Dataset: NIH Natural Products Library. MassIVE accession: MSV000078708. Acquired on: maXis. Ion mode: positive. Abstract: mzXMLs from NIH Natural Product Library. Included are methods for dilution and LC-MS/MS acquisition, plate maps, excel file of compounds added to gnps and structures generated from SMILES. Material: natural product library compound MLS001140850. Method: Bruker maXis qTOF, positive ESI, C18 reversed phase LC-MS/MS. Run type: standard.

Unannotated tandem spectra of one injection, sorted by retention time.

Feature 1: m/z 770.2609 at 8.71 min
mz        height
-------------------
107.071   22
108.082   80
109.083   24
161.020   24
226.954   100
289.141   39
295.942   21
296.082   23
373.166   22
479.124   24
497.192   22
550.106   24
563.415   22
614.258   22

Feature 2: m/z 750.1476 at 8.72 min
mz        height
-------------------
387.208   4
487.186   4
631.428   3
653.313   7
685.431   3
693.345   19
694.351   12
695.345   10
696.350   4
709.379   100
710.381   36
711.379   56
712.380   19
713.388   3

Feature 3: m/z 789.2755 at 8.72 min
mz        height
-------------------
122.096   75
123.096   53
130.159   50
207.100   37
226.950   42
233.082   36
235.095   100
251.095   38
261.075   55
279.085   93
505.271   36
617.411   49
677.428   44
729.525   79

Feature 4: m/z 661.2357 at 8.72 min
mz        height
-------------------
151.064   48
383.136   50
384.139   60
437.205   45
439.199   71
489.331   46
495.275   73
497.252   46
549.341   82
551.328   100
601.438   55
607.381   50
657.478   41
658.494   56

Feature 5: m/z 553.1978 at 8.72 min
mz        height
-------------------
129.982   18
157.207   17
216.919   18
290.008   19
298.348   26
447.968   17
508.973   18
518.350   18
525.197   17
541.829   18
544.394   20
550.622   100
551.354   34
551.628   19

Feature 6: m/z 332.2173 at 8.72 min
mz        height
-------------------
129.989   19
156.175   26
179.952   23
240.269   100
241.272   18
315.196   42
320.134   29
321.132   9

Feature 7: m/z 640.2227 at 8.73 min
mz        height
-------------------
121.014   100
177.093   42
240.741   36
243.938   38
283.262   58
319.223   35
391.307   48
392.302   41
400.206   37
481.262   40
569.314   41
609.350   46
618.404   38
637.548   43

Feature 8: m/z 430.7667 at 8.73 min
mz        height
-------------------
129.994   39
150.090   23
156.985   24
158.963   47
204.156   22
226.946   47
242.185   22
249.075   28
310.079   27
311.293   100
312.301   24
388.280   25
399.923   25
429.167   24

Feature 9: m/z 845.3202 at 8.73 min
mz        height
-------------------
182.200   56
187.083   60
207.094   70
226.947   82
261.084   55
279.084   75
305.150   54
561.338   71
673.456   87
783.579   100
786.589   56
842.655   58
843.499   60
843.595   55

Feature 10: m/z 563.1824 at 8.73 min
mz        height
-------------------
111.049   84
158.972   78
159.003   60
159.149   58
260.126   69
282.278   67
282.301   81
307.303   67
329.181   78
388.185   58
464.813   60
475.238   75
560.400   69
561.396   100

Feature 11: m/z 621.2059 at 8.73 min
mz        height
-------------------
107.965   37
129.987   37
158.961   41
159.169   34
298.275   36
311.292   57
358.371   43
409.774   41
590.273   40
611.898   44
618.428   55
618.476   35
619.310   35
619.444   100

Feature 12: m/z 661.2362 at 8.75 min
mz        height
-------------------
123.114   51
133.066   52
186.890   44
207.061   51
207.216   48
225.077   81
430.289   49
440.203   83
489.309   66
495.253   65
549.338   100
551.319   64
601.459   62
616.633   50

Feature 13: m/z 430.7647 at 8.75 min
mz        height
-------------------
110.037   41
171.103   55
185.152   54
191.142   41
245.015   40
295.091   52
303.141   53
304.160   61
310.283   45
311.290   100
312.289   72
386.149   44
400.154   44
415.223   52

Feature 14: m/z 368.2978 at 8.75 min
mz        height
-------------------
142.165   57
165.980   53
184.895   51
213.963   34
265.222   51
267.265   47
282.703   36
284.296   100
324.313   45
337.195   43
351.170   45
354.055   47
356.332   58
365.999   48

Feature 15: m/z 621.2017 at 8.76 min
mz        height
-------------------
107.963   63
111.085   56
129.989   60
194.086   56
216.920   59
244.962   64
265.070   58
297.268   63
311.079   56
338.355   64
597.947   67
619.341   60
619.412   100
619.461   63

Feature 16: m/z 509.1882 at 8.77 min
mz        height
-------------------
172.112   51
173.077   41
174.126   51
218.920   39
284.268   43
294.813   55
327.227   45
339.150   37
371.163   100
470.322   47
483.929   54
506.332   93
507.250   51
507.332   74

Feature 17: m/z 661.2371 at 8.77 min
mz        height
-------------------
173.990   49
191.180   46
207.068   48
252.872   64
373.174   41
383.151   45
490.319   45
495.269   48
549.343   97
552.337   44
607.374   52
658.503   50
659.456   100
659.507   62

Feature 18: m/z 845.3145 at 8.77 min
mz        height
-------------------
168.087   44
178.162   48
218.919   48
259.947   43
279.092   75
346.171   56
447.926   41
561.350   46
618.389   60
621.354   44
777.582   51
842.571   100
842.648   57
843.594   93

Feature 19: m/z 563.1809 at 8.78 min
mz        height
-------------------
107.965   45
156.917   37
158.967   100
226.950   44
248.106   45
283.262   49
305.961   37
369.217   38
412.276   46
434.993   45
467.035   39
478.459   37
560.388   38
561.379   60

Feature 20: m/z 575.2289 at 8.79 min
mz        height
-------------------
129.988   14
135.041   13
268.967   13
312.303   13
351.177   21
424.276   16
463.302   100
464.303   39
487.114   12
532.866   13
540.358   13
559.201   12
572.395   13
573.416   23

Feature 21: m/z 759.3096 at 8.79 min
mz        height
-------------------
247.159   20
472.272   41
535.324   33
536.326   18
584.405   30
644.418   25
645.417   23
647.447   58
696.511   26
696.538   25
714.386   28
756.533   100
757.038   20
757.538   72

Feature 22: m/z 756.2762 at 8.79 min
mz        height
-------------------
226.951   7
472.264   9
473.275   6
490.187   6
535.324   6
584.395   6
695.344   19
696.348   22
697.353   9
697.526   7
711.381   99
712.385   100
713.389   31
714.393   6

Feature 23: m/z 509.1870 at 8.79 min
mz        height
-------------------
157.015   59
233.126   76
301.989   68
311.129   63
311.301   53
319.338   66
329.891   61
349.212   54
357.157   68
371.158   100
395.982   54
453.238   58
506.313   66
506.356   59

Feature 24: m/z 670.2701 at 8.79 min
mz        height
-------------------
177.022   26
226.955   37
283.265   68
284.257   31
311.295   64
312.289   29
334.129   36
394.356   23
446.257   42
557.292   27
558.371   100
559.386   27
559.395   37
668.625   36

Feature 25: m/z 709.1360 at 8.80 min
mz        height
-------------------
107.972   49
250.145   57
282.961   48
362.931   50
371.155   60
447.287   58
479.244   50
508.135   50
575.425   57
634.736   50
664.485   56
705.490   70
707.455   100
707.524   50

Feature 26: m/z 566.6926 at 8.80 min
mz        height
-------------------
109.064   24
158.965   93
173.080   25
181.049   27
191.148   30
226.951   45
282.286   23
289.108   20
386.800   21
446.265   21
532.343   21
559.319   20
563.385   49
564.376   100

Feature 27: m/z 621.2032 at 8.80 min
mz        height
-------------------
149.131   75
158.964   74
168.937   75
216.118   100
226.946   77
292.863   92
358.365   85
497.269   74
500.417   77
601.512   74
604.234   77
607.315   79
618.901   80
619.530   100

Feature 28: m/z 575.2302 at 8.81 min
mz        height
-------------------
109.899   6
130.151   6
287.158   5
313.676   7
351.177   30
445.135   5
449.015   7
463.304   100
464.307   48
465.302   5
465.319   7
568.573   5
573.384   11
573.427   6

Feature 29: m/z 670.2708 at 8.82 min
mz        height
-------------------
107.969   20
122.094   23
158.963   28
212.209   23
283.263   56
284.270   47
311.295   58
316.116   34
335.127   31
446.251   92
558.381   100
559.381   73
655.425   21
667.569   21

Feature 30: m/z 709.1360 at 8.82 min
mz        height
-------------------
206.044   57
242.967   46
362.207   47
370.136   50
439.142   47
439.218   48
575.414   58
659.921   48
693.365   65
705.514   77
706.507   64
706.971   63
707.459   100
707.512   49

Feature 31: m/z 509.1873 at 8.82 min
mz        height
-------------------
107.963   40
149.109   58
154.091   49
173.099   38
174.106   51
217.072   44
269.264   42
314.004   41
371.159   62
373.179   38
470.310   42
470.366   39
506.340   60
507.337   100

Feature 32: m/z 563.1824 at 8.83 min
mz        height
-------------------
217.046   35
226.954   100
229.958   29
256.063   32
264.718   32
281.303   29
312.327   32
316.279   29
333.061   30
360.194   37
489.960   36
559.389   35
560.413   36
561.399   71

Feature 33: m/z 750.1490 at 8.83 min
mz        height
-------------------
387.206   3
631.428   3
653.319   5
654.320   3
655.313   3
693.349   18
694.353   9
695.345   10
696.349   5
709.381   100
710.383   44
711.379   47
712.384   16
713.384   3

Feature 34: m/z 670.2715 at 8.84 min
mz        height
-------------------
283.266   18
284.265   20
311.296   30
312.301   21
334.132   17
428.236   16
446.249   61
447.253   37
519.085   16
558.377   100
559.380   51
560.373   24
666.779   19
668.618   17

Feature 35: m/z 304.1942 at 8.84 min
mz        height
-------------------
140.071   5
212.233   100
213.239   29
227.150   14
233.265   5
248.733   5
260.146   21
286.130   38
289.811   5
290.181   39

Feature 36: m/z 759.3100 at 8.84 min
mz        height
-------------------
158.965   25
265.959   56
275.145   40
293.087   25
405.184   30
423.210   27
472.267   32
535.327   84
584.393   29
647.456   100
713.377   26
714.402   35
756.529   59
757.541   81

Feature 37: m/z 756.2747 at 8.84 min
mz        height
-------------------
335.067   3
423.202   5
442.293   3
632.436   4
647.450   6
695.348   21
696.347   15
696.519   4
697.359   11
710.396   4
711.378   100
712.380   86
713.384   45
714.383   6

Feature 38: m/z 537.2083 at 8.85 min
mz        height
-------------------
125.061   69
158.966   69
158.993   100
175.113   80
181.890   80
249.267   70
252.875   76
264.093   76
265.964   67
316.123   85
359.160   72
381.789   69
386.275   69
495.087   74

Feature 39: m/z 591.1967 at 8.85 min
mz        height
-------------------
121.106   68
149.128   76
173.075   69
214.907   69
320.234   75
371.171   87
385.172   65
497.273   74
531.437   90
554.356   78
588.408   100
589.381   78
589.428   87
589.520   69

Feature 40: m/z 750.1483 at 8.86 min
mz        height
-------------------
387.207   3
487.183   3
631.425   2
653.316   5
654.319   2
693.349   20
694.349   8
695.349   11
696.350   4
709.380   100
710.382   49
711.379   46
712.381   16
713.384   3

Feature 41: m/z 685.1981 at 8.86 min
mz        height
-------------------
129.987   58
130.156   54
132.986   97
243.948   57
270.042   60
271.011   69
331.160   54
335.221   83
383.140   58
575.434   63
681.413   56
682.369   64
683.431   100
683.543   97

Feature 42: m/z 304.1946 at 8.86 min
mz        height
-------------------
183.167   45
194.980   60
212.237   100
212.977   14
213.230   55
214.246   16
233.077   32
274.152   38
278.230   6
302.151   38
302.276   60

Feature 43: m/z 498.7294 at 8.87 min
mz        height
-------------------
130.159   27
158.963   100
172.118   26
226.950   51
335.874   26
354.104   25
373.177   29
384.114   26
433.234   29
479.251   36
495.845   40
496.292   26
496.567   29
496.807   40

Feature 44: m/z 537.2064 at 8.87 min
mz        height
-------------------
226.958   76
241.285   82
252.878   67
299.331   78
322.124   71
369.203   92
401.298   69
408.804   69
426.804   100
470.352   94
503.358   84
520.324   82
532.387   71
534.405   76

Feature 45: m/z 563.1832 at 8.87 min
mz        height
-------------------
107.932   39
140.986   54
158.965   56
182.957   47
226.950   100
289.127   36
309.295   39
339.755   50
430.290   36
503.381   45
532.341   48
557.159   39
561.403   59
561.512   43

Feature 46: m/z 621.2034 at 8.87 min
mz        height
-------------------
219.035   82
224.235   75
226.955   75
265.956   66
310.311   82
311.294   66
324.238   66
349.092   74
450.407   69
578.347   80
590.438   72
616.446   83
618.428   72
619.426   100

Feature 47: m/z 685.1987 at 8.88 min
mz        height
-------------------
146.893   69
147.114   100
271.005   90
281.940   65
313.126   71
313.305   66
381.152   70
545.862   64
565.297   64
621.420   78
682.137   70
682.420   78
683.430   66
683.556   74

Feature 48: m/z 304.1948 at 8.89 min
mz        height
-------------------
190.793   2
212.235   100
212.992   6
213.235   15
214.852   6
221.108   6
221.813   11
287.154   19
288.039   22

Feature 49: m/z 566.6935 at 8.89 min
mz        height
-------------------
123.114   33
158.965   65
162.050   27
169.120   33
181.048   52
226.952   100
231.175   36
270.928   33
357.156   30
363.313   35
481.489   36
495.260   30
543.382   28
563.371   74

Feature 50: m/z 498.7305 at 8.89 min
mz        height
-------------------
114.092   24
158.964   100
216.132   24
226.952   57
270.019   35
301.891   40
318.772   24
371.151   22
436.393   29
457.364   24
496.208   24
496.257   25
496.312   47
497.179   30

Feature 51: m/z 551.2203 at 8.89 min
mz        height
-------------------
109.063   66
168.999   66
181.048   63
184.882   60
186.091   69
192.070   85
313.182   63
314.194   80
369.200   75
404.309   68
464.556   68
481.255   100
548.311   68
549.355   62

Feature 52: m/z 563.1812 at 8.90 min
mz        height
-------------------
158.966   55
162.199   31
229.089   28
274.079   44
282.302   28
296.332   33
346.694   30
357.163   33
371.143   34
372.382   28
448.377   39
458.919   43
560.393   51
561.389   100

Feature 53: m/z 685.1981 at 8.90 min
mz        height
-------------------
130.161   44
135.078   50
243.945   100
278.217   44
311.290   49
371.166   48
383.136   77
410.327   46
554.879   46
592.689   63
617.447   65
682.425   44
682.801   48
683.420   68

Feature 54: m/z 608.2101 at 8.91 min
mz        height
-------------------
191.153   30
219.096   44
279.726   31
282.285   45
299.028   34
300.027   34
317.055   57
333.066   42
335.065   62
467.168   35
564.269   100
565.269   62
566.264   29
605.427   35

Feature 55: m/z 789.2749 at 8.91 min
mz        height
-------------------
124.092   51
158.967   48
189.093   46
207.097   68
217.090   94
226.950   65
233.082   54
279.087   100
505.278   58
617.397   98
710.382   47
729.525   52
786.046   73
786.590   77

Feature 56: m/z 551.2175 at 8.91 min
mz        height
-------------------
175.031   46
197.146   65
226.949   50
298.346   74
343.124   46
369.204   70
369.313   46
372.175   48
478.085   54
496.346   51
510.857   46
546.742   51
548.353   100
549.350   61

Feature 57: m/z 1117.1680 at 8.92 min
mz        height
-------------------
116.051   15
117.051   9
172.117   48
226.950   9
266.826   7
268.025   8
286.039   17
407.843   8
471.105   88
472.108   40
473.105   100
474.101   10
475.093   13
903.805   8

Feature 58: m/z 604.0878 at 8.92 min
mz        height
-------------------
191.151   21
237.102   39
271.077   21
299.027   41
315.056   56
316.056   27
317.055   40
333.068   61
334.074   26
335.063   51
563.271   100
564.267   18
565.257   36
565.285   22

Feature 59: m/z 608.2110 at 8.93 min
mz        height
-------------------
237.107   32
299.031   57
301.027   31
315.059   37
316.065   25
317.057   58
318.054   32
333.065   28
335.065   100
522.240   32
564.274   29
565.266   79
605.415   46
606.406   31

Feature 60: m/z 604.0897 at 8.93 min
mz        height
-------------------
191.143   24
219.099   21
265.963   19
299.026   49
315.057   67
317.047   33
333.068   100
334.070   43
335.065   37
507.224   19
563.267   98
564.273   45
565.266   57
566.263   31

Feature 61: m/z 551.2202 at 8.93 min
mz        height
-------------------
158.963   78
246.750   58
253.062   58
291.124   53
298.172   51
298.345   100
301.131   51
323.150   52
325.215   58
347.221   51
369.214   58
371.231   54
427.524   55
516.305   52

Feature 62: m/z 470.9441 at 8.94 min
mz        height
-------------------
116.051   28
129.990   16
171.132   16
172.114   100
173.122   20
189.015   18
190.037   21
200.948   20
204.088   19
212.972   23
221.976   17
259.879   20
395.268   18
469.377   19

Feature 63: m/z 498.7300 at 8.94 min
mz        height
-------------------
158.964   100
166.979   37
184.895   25
197.971   25
199.036   20
218.111   27
226.954   75
235.044   33
302.224   27
347.171   39
376.229   28
409.231   16
411.335   24
495.559   20

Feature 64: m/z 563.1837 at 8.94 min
mz        height
-------------------
158.963   27
225.895   28
226.951   73
281.291   35
283.256   32
295.101   31
317.040   29
341.677   29
408.245   30
437.262   27
532.861   29
560.432   31
561.406   100
561.532   40

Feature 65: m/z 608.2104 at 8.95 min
mz        height
-------------------
285.016   29
301.021   55
315.054   37
316.061   54
317.055   49
319.038   27
333.065   31
334.069   31
335.068   100
336.071   35
564.285   57
565.266   94
576.409   30
606.406   28

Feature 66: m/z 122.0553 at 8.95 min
mz        height
-------------------
103.954   25
106.065   100
107.075   69
120.081   37

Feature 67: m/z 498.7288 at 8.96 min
mz        height
-------------------
120.966   40
158.961   100
185.881   40
226.952   76
251.121   39
288.163   40
342.265   33
356.392   49
439.753   33
464.255   54
495.831   42
495.862   39
496.327   35
496.589   40

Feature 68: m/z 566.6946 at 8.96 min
mz        height
-------------------
97.079    27
158.962   91
173.077   31
177.098   28
226.953   92
320.864   27
369.212   28
371.238   28
460.280   34
506.811   35
563.369   97
564.322   33
564.373   100
564.696   30

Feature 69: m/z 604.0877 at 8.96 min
mz        height
-------------------
243.947   25
299.030   49
301.013   29
315.056   100
316.055   27
317.053   57
333.065   51
334.074   29
335.066   53
335.098   23
563.265   58
565.272   45
567.295   23
601.464   31

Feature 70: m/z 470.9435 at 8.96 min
mz        height
-------------------
116.052   35
123.912   32
129.146   36
168.004   30
172.116   100
173.116   48
198.997   44
208.074   30
234.059   34
244.041   28
265.959   38
271.007   31
329.196   30
371.047   32

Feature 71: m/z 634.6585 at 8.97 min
mz        height
-------------------
135.075   25
158.967   100
184.068   22
200.175   28
226.799   22
226.950   74
227.982   27
311.297   23
321.967   22
418.249   27
419.252   28
463.201   25
531.409   32
631.425   24

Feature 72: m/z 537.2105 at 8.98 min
mz        height
-------------------
108.902   47
129.992   66
158.968   100
199.090   59
265.966   52
305.172   66
369.211   58
471.363   58
491.379   51
499.059   60
527.723   48
534.313   53
535.396   65
535.505   49

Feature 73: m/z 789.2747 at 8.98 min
mz        height
-------------------
122.096   36
158.963   37
217.089   48
226.954   100
233.080   33
251.087   41
279.085   58
297.089   33
709.381   91
729.535   39
786.058   62
786.568   67
786.619   35
787.567   41

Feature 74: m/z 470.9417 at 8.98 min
mz        height
-------------------
109.145   26
116.025   20
116.057   39
129.990   19
158.964   26
172.119   100
173.116   41
210.077   17
217.099   17
231.076   18
257.070   25
468.368   23
469.385   22
469.439   19

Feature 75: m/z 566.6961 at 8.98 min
mz        height
-------------------
158.898   58
158.965   98
211.178   41
226.954   90
262.198   42
299.352   45
311.290   45
371.166   46
413.247   44
419.228   42
549.305   42
563.368   100
563.596   42
563.875   43

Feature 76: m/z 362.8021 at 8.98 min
mz        height
-------------------
97.097    30
109.106   30
121.027   26
158.961   100
186.129   35
205.091   29
238.142   32
238.246   35
268.302   33
314.176   38
317.335   15
332.219   16
350.176   37
350.403   13

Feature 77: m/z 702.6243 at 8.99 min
mz        height
-------------------
115.098   15
122.097   15
158.967   22
226.951   100
227.958   14
265.963   13
322.173   12
348.067   13
361.129   13
362.928   24
422.204   12
434.278   15
669.465   14
699.971   14

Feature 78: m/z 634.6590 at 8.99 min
mz        height
-------------------
128.961   16
158.964   35
226.758   16
226.955   100
232.928   14
242.967   14
311.295   20
340.350   15
354.341   13
488.313   14
537.391   15
591.091   16
631.475   19
632.588   15

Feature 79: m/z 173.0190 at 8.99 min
mz        height
-------------------
116.061   36
118.061   49
127.054   38
128.057   55
132.074   54
143.078   52
145.076   46
147.096   39
155.062   72
156.076   55
157.040   52
159.091   100
160.096   100
171.106   36

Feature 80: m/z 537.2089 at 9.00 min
mz        height
-------------------
127.117   67
129.984   49
161.015   52
237.992   58
299.356   56
301.208   52
359.187   50
369.192   49
369.209   52
443.293   66
509.176   55
535.316   51
535.447   62
535.479   100

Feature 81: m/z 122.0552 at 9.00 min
mz        height
-------------------
106.064   75
106.092   8
107.043   22
107.075   100
120.079   38
120.099   36

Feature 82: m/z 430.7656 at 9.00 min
mz        height
-------------------
129.989   15
157.977   17
158.941   13
158.968   54
175.102   18
184.896   21
222.128   16
226.948   24
235.111   19
311.291   100
311.364   24
312.292   19
315.314   16
329.255   14

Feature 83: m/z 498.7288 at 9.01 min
mz        height
-------------------
95.085    79
120.986   58
121.128   81
157.008   75
158.966   100
184.889   65
200.863   61
207.788   75
226.932   70
226.956   88
283.283   84
364.666   51
483.064   72
496.320   91

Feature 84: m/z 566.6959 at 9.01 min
mz        height
-------------------
129.989   26
158.926   22
158.965   100
226.951   56
227.962   26
335.066   31
335.098   28
349.737   25
369.199   28
371.171   35
461.324   24
531.755   25
563.374   59
564.378   67

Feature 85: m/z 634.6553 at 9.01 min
mz        height
-------------------
158.963   34
159.974   25
198.953   20
226.952   100
240.871   20
242.948   20
261.062   25
478.120   22
519.372   20
598.387   25
631.575   21
632.502   23
632.547   20
633.097   20

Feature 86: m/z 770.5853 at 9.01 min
mz        height
-------------------
128.871   13
158.964   48
159.973   13
214.975   15
225.268   14
226.952   100
227.202   14
227.953   15
243.942   14
294.946   13
364.993   15
431.915   15
460.303   13
736.420   14

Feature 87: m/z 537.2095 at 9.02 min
mz        height
-------------------
107.061   40
129.989   38
184.109   41
251.153   41
259.857   55
262.011   44
262.130   38
317.125   50
351.070   40
369.200   100
371.216   39
469.209   43
534.198   41
534.360   49

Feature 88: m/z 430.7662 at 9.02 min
mz        height
-------------------
158.963   72
159.202   11
161.126   6
216.011   12
226.955   24
254.803   13
311.294   100
312.296   40
313.291   6
347.306   17
373.209   18
387.241   15
405.234   14
428.298   17

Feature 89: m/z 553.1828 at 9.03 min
mz        height
-------------------
148.000   19
176.855   17
208.951   18
255.235   19
298.345   31
313.185   21
371.166   17
518.836   25
550.629   100
550.807   23
551.363   36
551.378   23
551.406   30
551.628   49

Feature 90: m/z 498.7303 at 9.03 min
mz        height
-------------------
112.956   31
158.084   19
158.964   100
173.124   29
182.890   16
226.953   73
230.024   34
252.868   22
271.309   18
371.158   27
491.101   43
496.301   23
496.811   17
497.184   31

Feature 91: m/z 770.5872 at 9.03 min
mz        height
-------------------
109.083   21
140.984   17
148.810   20
158.961   55
213.003   17
226.951   100
227.958   18
228.964   23
280.172   18
285.094   19
362.930   38
493.039   18
600.364   20
638.838   20
